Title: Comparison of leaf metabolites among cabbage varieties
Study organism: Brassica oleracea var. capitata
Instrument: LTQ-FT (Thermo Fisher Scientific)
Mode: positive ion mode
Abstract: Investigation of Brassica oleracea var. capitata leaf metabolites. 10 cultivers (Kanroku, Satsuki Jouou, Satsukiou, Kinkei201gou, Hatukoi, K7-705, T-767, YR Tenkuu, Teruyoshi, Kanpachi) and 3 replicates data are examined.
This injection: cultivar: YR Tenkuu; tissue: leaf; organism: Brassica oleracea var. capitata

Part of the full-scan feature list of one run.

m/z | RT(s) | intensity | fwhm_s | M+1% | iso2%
442.097 | 851 | 2.3e4 | 8 | - | -
811.902 | 851 | 9.2e3 | 25 | - | -
224.011 | 851 | 7.3e3 | 27 | - | -
811.439 | 851 | 5.7e3 | 44 | - | -
540.946 | 853 | 3.4e4 | 119 | - | -
195.087 | 853 | 1.1e4 | 33 | - | -
274.006 | 853 | 1.1e4 | 29 | - | -
337.160 | 855 | 2.3e4 | 9 | - | -
269.813 | 855 | 9.4e3 | 36 | - | -
320.134 | 857 | 2.7e4 | 20 | - | -
551.853 | 857 | 1.8e4 | 18 | - | -
365.191 | 857 | 1.4e4 | 11 | - | -
810.953 | 857 | 7.3e3 | 44 | - | -
522.181 | 860 | 2.5e4 | 11 | - | -
412.196 | 860 | 2.0e4 | 18 | - | -
308.000 | 860 | 1.2e4 | 22 | - | -
324.207 | 860 | 6.3e3 | 23 | - | -
391.284 | 862 | 1.2e4 | 88 | - | -
198.185 | 862 | 1.2e4 | 23 | - | -
380.037 | 862 | 9.5e3 | 15 | - | -
380.041 | 862 | 4.1e3 | 10 | - | -
337.160 | 864 | 3.0e4 | 13 | - | -
381.035 | 864 | 2.1e4 | 45 | - | -
540.604 | 864 | 7.2e3 | 40 | - | -
610.305 | 864 | 6.4e3 | 16 | - | -
320.127 | 864 | 6.2e3 | 16 | - | -
385.105 | 866 | 2.1e4 | 8 | - | -
428.191 | 866 | 2.0e4 | 8 | - | -
810.937 | 866 | 1.1e4 | 115 | - | -
1123.676 | 868 | 3.6e4 | 62 | 61 | 23
309.997 | 868 | 9.2e3 | 60 | - | -
654.238 | 873 | 3.1e4 | 12 | - | -
470.356 | 873 | 2.0e4 | 32 | - | -
324.207 | 873 | 8.9e3 | 11 | - | -
224.011 | 873 | 6.9e3 | 11 | - | -
485.212 | 875 | 2.3e4 | 9 | - | -
576.131 | 879 | 2.7e4 | 7 | - | -
1495.799 | 879 | 2.5e4 | 20 | - | -
414.284 | 881 | 2.7e4 | 10 | - | -
810.436 | 881 | 1.9e4 | 13 | - | -
795.205 | 881 | 1.6e4 | 7 | - | -
208.113 | 881 | 1.6e4 | 9 | - | -
684.249 | 883 | 3.8e4 | 10 | - | -
483.091 | 889 | 1.9e4 | 5 | - | -
316.084 | 890 | 3.1e4 | 7 | - | -
429.131 | 890 | 2.3e4 | 9 | - | -
551.351 | 890 | 2.1e4 | 12 | - | -
224.185 | 890 | 1.3e4 | 9 | - | -
499.116 | 892 | 3.3e4 | 9 | - | -
482.075 | 892 | 3.1e4 | 11 | - | -
465.063 | 892 | 2.8e4 | 9 | - | -
560.008 | 892 | 1.9e4 | 9 | - | -
385.096 | 892 | 1.9e4 | 11 | - | -
382.029 | 892 | 1.9e4 | 18 | - | -
849.162 | 892 | 1.5e4 | 7 | - | -
1073.337 | 892 | 1.4e4 | 9 | - | -
198.185 | 892 | 8.3e3 | 16 | - | -
559.001 | 894 | 1.7e4 | 7 | - | -
143.118 | 894 | 9.5e3 | 11 | - | -
540.930 | 894 | 6.1e3 | 14 | - | -
267.236 | 894 | 4.9e3 | 9 | - | -
221.092 | 901 | 8.7e3 | 15 | - | -
379.044 | 901 | 7.3e3 | 20 | - | -
224.011 | 901 | 5.0e3 | 9 | - | -
266.232 | 903 | 3.6e4 | 51 | - | -
540.946 | 903 | 3.5e4 | 42 | - | -
442.194 | 903 | 1.4e4 | 11 | - | -
443.210 | 905 | 3.2e4 | 13 | - | -
391.284 | 905 | 1.0e4 | 27 | - | -
223.494 | 905 | 9.7e3 | 12 | - | -
811.901 | 905 | 8.3e3 | 36 | - | -
354.076 | 906 | 2.7e4 | 12 | - | -
220.116 | 906 | 1.4e4 | 11 | - | -
324.207 | 906 | 1.1e4 | 63 | - | -
346.087 | 906 | 1.0e4 | 8 | - | -
376.019 | 906 | 4.8e3 | 27 | - | -
249.206 | 908 | 1.9e4 | 14 | - | -
610.304 | 908 | 9.1e3 | 61 | - | -
382.029 | 910 | 1.6e4 | 26 | - | -
318.153 | 910 | 1.2e4 | 12 | - | -
269.810 | 910 | 1.1e4 | 22 | - | -
274.006 | 910 | 9.1e3 | 12 | - | -
198.185 | 912 | 1.2e4 | 12 | - | -
495.114 | 912 | 7.3e3 | 26 | - | -
611.263 | 912 | 4.1e3 | 19 | - | -
551.351 | 915 | 2.1e4 | 51 | 79 | -
746.234 | 915 | 1.9e4 | 10 | - | -
308.000 | 915 | 1.1e4 | 43 | - | -
195.087 | 915 | 1.0e4 | 11 | - | -
224.185 | 917 | 1.9e4 | 43 | - | -
612.289 | 917 | 9.9e3 | 26 | - | -
1104.700 | 917 | 7.4e3 | 15 | - | -
381.035 | 919 | 2.1e4 | 38 | - | -
506.186 | 921 | 3.6e4 | 13 | - | -
269.814 | 921 | 1.0e4 | 62 | - | -
810.452 | 921 | 8.7e3 | 57 | - | -
346.095 | 923 | 3.2e4 | 11 | - | -
207.159 | 923 | 7.1e3 | 15 | - | -
294.263 | 925 | 1.2e4 | 32 | - | -
540.594 | 925 | 6.3e3 | 35 | - | -
566.207 | 928 | 2.7e4 | 9 | - | -
1139.650 | 928 | 1.5e4 | 54 | 73 | -
539.615 | 928 | 1.2e4 | 15 | - | -
199.029 | 928 | 8.7e3 | 36 | - | -
236.184 | 930 | 3.3e4 | 13 | - | -
539.603 | 930 | 9.7e3 | 22 | - | -
1102.622 | 930 | 7.2e3 | 42 | - | -
1119.768 | 930 | 5.1e3 | 19 | - | -
378.017 | 930 | 4.3e3 | 34 | - | -
540.927 | 932 | 5.4e3 | 35 | - | -
224.181 | 932 | 4.6e3 | 19 | - | -
249.206 | 934 | 1.7e4 | 15 | - | -
223.490 | 934 | 9.3e3 | 18 | - | -
541.281 | 936 | 1.2e4 | 74 | - | -
540.603 | 936 | 7.8e3 | 38 | - | -
377.046 | 936 | 5.9e3 | 30 | - | -
195.087 | 938 | 1.1e4 | 29 | - | -
158.081 | 938 | 1.1e4 | 17 | - | -
324.107 | 938 | 1.0e4 | 9 | - | -
811.877 | 938 | 7.3e3 | 47 | - | -
811.919 | 941 | 2.9e4 | 146 | - | -
359.745 | 941 | 8.9e3 | 15 | - | -
382.029 | 943 | 1.6e4 | 17 | - | -
607.264 | 943 | 7.3e3 | 68 | - | -
381.035 | 946 | 1.9e4 | 27 | - | -
308.000 | 946 | 1.3e4 | 38 | - | -
224.011 | 946 | 8.7e3 | 77 | - | -
469.348 | 946 | 6.1e3 | 33 | - | -
611.287 | 948 | 3.4e4 | 148 | - | -
818.913 | 948 | 1.5e4 | 89 | - | -
536.197 | 948 | 1.3e4 | 19 | - | -
198.185 | 948 | 9.6e3 | 40 | - | -
282.279 | 948 | 4.7e3 | 23 | - | -
810.875 | 952 | 3.3e4 | 409 | 51 | -
1147.755 | 952 | 1.7e4 | 74 | - | -
309.997 | 952 | 1.2e4 | 88 | - | -
359.748 | 952 | 1.1e4 | 110 | - | -
223.497 | 952 | 8.5e3 | 21 | - | -
810.954 | 952 | 6.8e3 | 36 | - | -
223.494 | 955 | 8.9e3 | 23 | - | -
376.021 | 955 | 5.3e3 | 11 | - | -
381.035 | 957 | 2.0e4 | 10 | 18 | -
810.452 | 959 | 8.5e3 | 46 | - | -
224.185 | 961 | 1.6e4 | 21 | - | -
579.269 | 961 | 7.7e3 | 23 | - | -
610.273 | 963 | 1.8e4 | 97 | - | -
391.284 | 963 | 9.8e3 | 54 | - | -
380.037 | 965 | 1.2e4 | 74 | - | -
611.263 | 965 | 5.8e3 | 16 | - | -
239.211 | 965 | 4.2e3 | 29 | - | -
392.148 | 968 | 1.7e4 | 9 | - | -
249.206 | 968 | 1.7e4 | 16 | - | -
810.937 | 968 | 1.1e4 | 118 | - | -
532.159 | 970 | 2.1e4 | 9 | - | -
1121.730 | 970 | 1.0e4 | 36 | - | -
1139.650 | 972 | 1.3e4 | 23 | - | -
195.087 | 972 | 1.1e4 | 36 | - | -
469.339 | 972 | 6.9e3 | 76 | - | -
378.039 | 974 | 3.4e4 | 38 | 17 | -
566.207 | 974 | 6.2e3 | 17 | - | -
376.042 | 976 | 3.6e4 | 168 | - | -
1146.752 | 976 | 2.4e4 | 80 | - | -
382.029 | 976 | 1.6e4 | 23 | - | -
249.206 | 976 | 1.3e4 | 15 | - | -
308.000 | 976 | 1.1e4 | 27 | - | -
1125.683 | 976 | 1.1e4 | 34 | - | -
469.353 | 979 | 3.9e4 | 36 | - | -
381.035 | 979 | 2.7e4 | 45 | - | -
625.275 | 979 | 1.5e4 | 92 | - | -
198.185 | 979 | 1.2e4 | 27 | - | -
199.029 | 979 | 1.0e4 | 13 | - | -
818.412 | 982 | 1.7e4 | 70 | - | -
249.206 | 984 | 1.7e4 | 29 | - | -
143.118 | 984 | 1.0e4 | 63 | - | -
294.264 | 986 | 1.2e4 | 48 | - | -
198.185 | 988 | 1.2e4 | 23 | - | -
359.751 | 988 | 1.2e4 | 40 | - | -
324.207 | 988 | 9.5e3 | 30 | - | -
611.277 | 988 | 5.0e3 | 20 | - | -
355.100 | 990 | 2.4e4 | 13 | - | -
539.612 | 990 | 1.2e4 | 47 | - | -
818.368 | 990 | 5.7e3 | 31 | - | -
1119.765 | 990 | 5.2e3 | 44 | - | -
269.811 | 992 | 1.0e4 | 40 | - | -
199.029 | 992 | 8.3e3 | 11 | - | -
267.236 | 992 | 6.6e3 | 27 | - | -
382.029 | 997 | 1.5e4 | 29 | - | -
224.185 | 997 | 1.5e4 | 29 | - | -
355.094 | 997 | 9.1e3 | 11 | - | -
376.021 | 997 | 7.6e3 | 34 | - | -
378.048 | 997 | 4.9e3 | 15 | - | -
294.263 | 1001 | 8.3e3 | 22 | - | -
1123.590 | 1003 | 6.1e3 | 13 | - | -
610.273 | 1005 | 1.5e4 | 49 | - | -
199.029 | 1008 | 7.0e3 | 20 | - | -
470.356 | 1010 | 1.8e4 | 42 | - | -
308.000 | 1010 | 1.0e4 | 20 | - | -
819.414 | 1010 | 9.2e3 | 15 | - | -
469.353 | 1012 | 3.5e4 | 26 | - | -
551.351 | 1012 | 2.0e4 | 42 | - | -
309.997 | 1012 | 1.2e4 | 15 | - | -
610.295 | 1012 | 1.2e4 | 20 | - | -
1121.730 | 1012 | 9.4e3 | 28 | - | -
610.184 | 1012 | 4.2e3 | 15 | - | -
609.234 | 1014 | 4.8e3 | 10 | - | -
344.133 | 1017 | 1.6e4 | 11 | - | -
142.097 | 1017 | 1.0e4 | 38 | - | -
235.174 | 1019 | 4.8e3 | 15 | - | -
224.012 | 1021 | 5.5e3 | 24 | - | -
540.604 | 1023 | 8.0e3 | 21 | - | -
611.261 | 1023 | 6.3e3 | 12 | - | -
206.097 | 1025 | 1.5e4 | 7 | - | -
223.493 | 1025 | 1.3e4 | 36 | - | -
610.210 | 1025 | 1.2e4 | 18 | - | -
294.263 | 1025 | 1.1e4 | 27 | - | -
266.228 | 1025 | 7.6e3 | 14 | - | -
195.087 | 1027 | 9.5e3 | 41 | - | -
1021.263 | 1028 | 2.7e4 | 8 | - | -
224.185 | 1028 | 1.9e4 | 42 | - | -
1118.245 | 1030 | 3.3e4 | 10 | - | -
1074.367 | 1030 | 1.6e4 | 16 | - | -
324.207 | 1030 | 1.0e4 | 40 | - | -
483.106 | 1032 | 3.4e4 | 14 | - | -
249.206 | 1032 | 2.0e4 | 25 | - | -
1034.947 | 1035 | 2.8e4 | 16 | 79 | -
931.161 | 1035 | 2.1e4 | 10 | - | -
914.104 | 1035 | 1.9e4 | 10 | - | -
957.108 | 1035 | 1.4e4 | 10 | - | -
223.491 | 1035 | 1.4e4 | 35 | - | -
391.284 | 1035 | 1.3e4 | 24 | - | -
555.053 | 1037 | 2.2e4 | 18 | - | -
948.209 | 1037 | 2.1e4 | 10 | - | -
382.029 | 1037 | 1.8e4 | 21 | - | -
198.185 | 1037 | 1.5e4 | 40 | - | -
466.068 | 1037 | 8.8e3 | 10 | - | -
377.047 | 1047 | 5.6e3 | 19 | - | -
381.035 | 1050 | 2.3e4 | 36 | - | -
1146.752 | 1050 | 1.7e4 | 15 | - | -
612.289 | 1050 | 5.1e3 | 9 | - | -
469.353 | 1052 | 3.7e4 | 32 | 49 | -
224.186 | 1052 | 2.1e4 | 9 | - | -
420.150 | 1052 | 2.0e4 | 8 | - | -
294.263 | 1052 | 1.4e4 | 50 | - | -
379.043 | 1052 | 9.6e3 | 23 | - | -
549.181 | 1054 | 3.5e4 | 13 | - | -
1157.454 | 1054 | 1.1e4 | 10 | - | -
351.163 | 1056 | 3.7e4 | 10 | - | -
382.029 | 1056 | 1.7e4 | 22 | - | -
142.097 | 1056 | 8.8e3 | 23 | - | -
224.183 | 1056 | 6.7e3 | 22 | - | -
309.997 | 1058 | 8.8e3 | 35 | - | -
376.021 | 1058 | 5.0e3 | 37 | - | -
236.091 | 1059 | 1.9e4 | 7 | - | -
811.876 | 1059 | 8.7e3 | 24 | - | -
531.170 | 1061 | 3.5e4 | 13 | - | -
988.972 | 1061 | 1.8e4 | 9 | - | -
381.035 | 1064 | 2.0e4 | 9 | - | -
399.164 | 1064 | 1.8e4 | 14 | - | -
876.212 | 1064 | 1.2e4 | 11 | - | -
380.036 | 1064 | 1.1e4 | 26 | - | -
609.235 | 1064 | 6.1e3 | 16 | - | -
810.337 | 1064 | 4.8e3 | 19 | - | -
195.087 | 1066 | 1.3e4 | 74 | - | -
224.185 | 1069 | 1.6e4 | 25 | - | -
493.117 | 1069 | 9.2e3 | 28 | - | -
541.280 | 1071 | 1.7e4 | 41 | - | -
382.029 | 1071 | 1.1e4 | 10 | - | -
1119.651 | 1071 | 1.1e4 | 65 | - | -
818.372 | 1073 | 6.3e3 | 25 | - | -
549.181 | 1075 | 2.9e4 | 13 | - | -
308.000 | 1075 | 1.3e4 | 78 | - | -
551.351 | 1078 | 2.3e4 | 15 | - | -
378.017 | 1080 | 6.1e3 | 13 | - | -
1146.752 | 1082 | 2.1e4 | 30 | 85 | -
811.401 | 1082 | 1.7e4 | 34 | - | -
142.097 | 1082 | 1.0e4 | 20 | - | -
812.419 | 1082 | 7.3e3 | 17 | - | -
143.118 | 1084 | 1.1e4 | 54 | - | -
266.227 | 1084 | 7.5e3 | 48 | - | -
235.173 | 1084 | 6.6e3 | 36 | - | -
224.012 | 1086 | 8.6e3 | 46 | - | -
199.029 | 1088 | 1.2e4 | 76 | - | -
610.305 | 1088 | 8.1e3 | 96 | - | -
469.339 | 1088 | 6.6e3 | 15 | - | -
611.262 | 1088 | 4.5e3 | 16 | - | -
381.035 | 1091 | 2.9e4 | 70 | - | -
811.376 | 1091 | 1.9e4 | 84 | - | -
249.206 | 1091 | 1.5e4 | 47 | - | -
810.452 | 1091 | 8.5e3 | 76 | - | -
1118.796 | 1091 | 5.2e3 | 17 | - | -
1124.680 | 1093 | 3.5e4 | 78 | - | -
382.029 | 1093 | 2.0e4 | 47 | - | -
404.150 | 1093 | 1.8e4 | 11 | - | -
386.047 | 1093 | 1.5e4 | 9 | - | -
609.235 | 1093 | 7.3e3 | 13 | - | -
610.274 | 1097 | 1.7e4 | 25 | - | -
198.185 | 1097 | 1.3e4 | 38 | - | -
207.159 | 1097 | 5.7e3 | 17 | - | -
376.042 | 1099 | 3.5e4 | 85 | - | -
235.186 | 1099 | 6.2e3 | 16 | - | -
818.913 | 1101 | 1.6e4 | 85 | 49 | -
298.074 | 1101 | 1.5e4 | 8 | - | -
947.380 | 1102 | 1.6e4 | 8 | - | -
249.206 | 1105 | 2.2e4 | 11 | - | -
355.102 | 1105 | 1.5e4 | 11 | - | -
1139.650 | 1105 | 1.4e4 | 29 | - | -
810.954 | 1105 | 5.2e3 | 11 | - | -
224.185 | 1108 | 1.5e4 | 21 | - | -
223.490 | 1108 | 1.3e4 | 33 | - | -
309.997 | 1108 | 1.2e4 | 51 | - | -
344.116 | 1110 | 3.2e4 | 9 | - | -
876.211 | 1110 | 1.4e4 | 7 | - | -
610.296 | 1110 | 1.3e4 | 29 | - | -
318.143 | 1110 | 1.0e4 | 16 | - | -
834.907 | 1110 | 8.0e3 | 24 | - | -
495.113 | 1112 | 9.7e3 | 30 | - | -
249.206 | 1113 | 1.5e4 | 8 | - | -
387.119 | 1113 | 6.3e3 | 12 | - | -
388.254 | 1115 | 2.7e4 | 9 | - | -
700.250 | 1115 | 2.6e4 | 7 | - | -
380.036 | 1115 | 1.4e4 | 9 | - | -
142.097 | 1118 | 8.6e3 | 37 | - | -
235.186 | 1118 | 6.1e3 | 15 | - | -
540.594 | 1118 | 4.3e3 | 14 | - | -
199.029 | 1120 | 1.1e4 | 34 | - | -
574.025 | 1122 | 2.1e4 | 16 | - | -
249.205 | 1122 | 1.9e4 | 14 | - | -
399.130 | 1124 | 3.0e4 | 8 | - | -
400.122 | 1124 | 2.6e4 | 15 | - | -
1049.451 | 1124 | 2.1e4 | 12 | 124 | -
974.117 | 1124 | 1.5e4 | 8 | - | -
501.060 | 1124 | 1.4e4 | 8 | - | -
513.115 | 1124 | 9.9e3 | 10 | - | -
877.174 | 1126 | 1.6e4 | 10 | - | -
308.000 | 1126 | 1.3e4 | 16 | - | -
294.263 | 1126 | 1.0e4 | 12 | - | -
207.159 | 1126 | 7.4e3 | 15 | - | -
267.236 | 1128 | 8.7e3 | 8 | - | -
469.347 | 1128 | 7.6e3 | 56 | - | -
249.206 | 1130 | 1.6e4 | 17 | - | -
391.284 | 1130 | 1.0e4 | 36 | - | -
195.087 | 1133 | 7.5e3 | 21 | - | -
457.114 | 1137 | 2.2e4 | 9 | - | -
1495.821 | 1137 | 1.7e4 | 61 | - | -
387.125 | 1137 | 1.6e4 | 11 | - | -
332.170 | 1139 | 2.6e4 | 10 | - | -
1104.706 | 1139 | 7.2e3 | 14 | - | -
612.288 | 1141 | 9.1e3 | 17 | - | -
1118.645 | 1143 | 1.6e4 | 52 | - | -
308.000 | 1143 | 1.3e4 | 12 | - | -
380.039 | 1143 | 1.2e4 | 53 | - | -
142.097 | 1143 | 9.2e3 | 20 | - | -
195.088 | 1145 | 9.9e3 | 13 | - | -
811.901 | 1145 | 8.3e3 | 19 | - | -
1101.736 | 1145 | 7.4e3 | 23 | - | -
381.035 | 1147 | 2.2e4 | 13 | - | -
249.206 | 1147 | 1.2e4 | 8 | - | -
223.491 | 1147 | 1.0e4 | 27 | - | -
382.029 | 1149 | 2.1e4 | 43 | - | -
469.339 | 1149 | 7.2e3 | 75 | - | -
239.212 | 1149 | 6.4e3 | 13 | - | -
198.185 | 1151 | 1.1e4 | 54 | - | -
811.877 | 1151 | 7.5e3 | 18 | - | -
432.280 | 1153 | 3.8e4 | 9 | - | -
224.185 | 1153 | 1.6e4 | 12 | - | -
381.035 | 1156 | 2.3e4 | 23 | - | -
495.114 | 1156 | 1.3e4 | 41 | - | -
223.487 | 1156 | 1.1e4 | 27 | - | -
310.163 | 1158 | 2.6e4 | 12 | - | -
570.217 | 1158 | 2.0e4 | 12 | - | -
310.158 | 1158 | 1.9e4 | 12 | - | -
308.000 | 1158 | 1.6e4 | 12 | - | -
377.046 | 1158 | 1.1e4 | 20 | - | -
610.305 | 1158 | 1.0e4 | 53 | - | -
995.401 | 1160 | 2.7e4 | 11 | - | -
810.954 | 1160 | 7.0e3 | 25 | - | -
376.021 | 1160 | 6.7e3 | 36 | - | -
1003.474 | 1162 | 2.3e4 | 7 | 114 | -
790.236 | 1162 | 2.1e4 | 7 | - | -
790.260 | 1162 | 1.9e4 | 7 | - | -
266.102 | 1162 | 1.8e4 | 7 | - | -
225.072 | 1162 | 1.1e4 | 11 | - | -
1124.602 | 1162 | 5.2e3 | 14 | - | -
387.200 | 1165 | 3.5e4 | 7 | - | -
374.144 | 1165 | 2.7e4 | 9 | - | -
142.097 | 1165 | 8.0e3 | 26 | - | -
810.453 | 1165 | 7.4e3 | 15 | - | -
1140.655 | 1167 | 1.1e4 | 36 | - | -
609.234 | 1167 | 6.1e3 | 32 | - | -
199.029 | 1170 | 1.0e4 | 44 | - | -
224.185 | 1172 | 1.5e4 | 15 | - | -
834.407 | 1172 | 1.0e4 | 33 | - | -
1101.736 | 1172 | 9.3e3 | 24 | - | -
380.041 | 1174 | 8.8e3 | 10 | - | -
811.439 | 1174 | 7.9e3 | 28 | - | -
235.173 | 1174 | 5.0e3 | 15 | - | -
904.284 | 1176 | 7.2e3 | 11 | - | -
249.206 | 1178 | 1.2e4 | 9 | - | -
359.754 | 1178 | 9.4e3 | 24 | - | -
142.097 | 1178 | 9.2e3 | 11 | - | -
